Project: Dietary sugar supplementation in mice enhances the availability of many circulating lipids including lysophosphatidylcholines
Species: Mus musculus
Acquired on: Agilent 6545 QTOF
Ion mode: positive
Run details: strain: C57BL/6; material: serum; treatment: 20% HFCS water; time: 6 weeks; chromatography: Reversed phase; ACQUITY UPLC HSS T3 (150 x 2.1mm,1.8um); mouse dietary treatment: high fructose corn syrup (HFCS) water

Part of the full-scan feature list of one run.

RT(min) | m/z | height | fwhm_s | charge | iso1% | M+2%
1.79 | 466.2 | 8.3e2 | 7 | - | - | -
1.79 | 315.2 | 6.9e2 | 5 | - | - | -
1.79 | 293.2 | 6.1e2 | 6 | - | - | -
1.79 | 669.0 | 3.9e2 | 13 | - | - | -
1.79 | 184.2 | 1.5e3 | 5 | - | - | -
1.79 | 385.3 | 9.7e2 | 6 | - | - | -
1.80 | 451.2 | 1.7e3 | 9 | 1 | 29 | -
1.80 | 538.3 | 5.1e2 | 8 | - | - | -
1.80 | 179.1 | 4.4e2 | 7 | - | - | -
1.80 | 255.1 | 3.5e2 | 5 | - | - | -
1.80 | 316.2 | 3.4e2 | 3 | - | - | -
1.81 | 449.2 | 1.4e3 | 6 | - | - | -
1.81 | 748.8 | 8.9e2 | 10 | - | - | -
1.81 | 473.1 | 5.5e2 | 7 | - | - | -
1.81 | 638.8 | 4.0e2 | 2 | - | - | -
1.82 | 389.6 | 6.0e2 | 8 | - | - | -
1.82 | 292.2 | 4.3e2 | 8 | - | - | -
1.82 | 760.5 | 3.1e2 | 7 | - | - | -
1.83 | 278.2 | 1.2e3 | 7 | - | - | -
1.83 | 668.5 | 7.6e2 | 18 | - | - | -
1.84 | 209.2 | 7.7e2 | 8 | - | - | -
1.84 | 179.1 | 5.6e2 | 4 | - | - | -
1.85 | 257.2 | 4.6e2 | 4 | - | - | -
1.86 | 274.2 | 1.1e3 | 5 | - | - | -
1.86 | 250.2 | 9.3e2 | 6 | - | - | -
1.86 | 369.3 | 7.3e2 | 2 | - | - | -
1.86 | 248.2 | 6.4e2 | 8 | - | - | -
1.86 | 280.3 | 5.0e2 | 21 | - | - | -
1.87 | 239.2 | 8.8e2 | 7 | - | - | -
1.88 | 197.2 | 8.8e2 | 5 | - | - | -
1.88 | 398.3 | 8.5e2 | 8 | - | - | -
1.89 | 200.2 | 1.9e3 | 4 | - | - | -
1.89 | 713.4 | 1.6e3 | 6 | 1 | 54 | -
1.89 | 261.1 | 1.6e3 | 3 | - | - | -
1.89 | 512.3 | 8.7e2 | 4 | - | - | -
1.89 | 209.2 | 6.9e2 | 13 | - | - | -
1.89 | 166.1 | 6.2e2 | 4 | - | - | -
1.89 | 244.2 | 4.9e2 | 5 | - | - | -
1.89 | 373.2 | 1.1e3 | 5 | - | - | -
1.89 | 193.2 | 1.1e3 | 7 | - | - | -
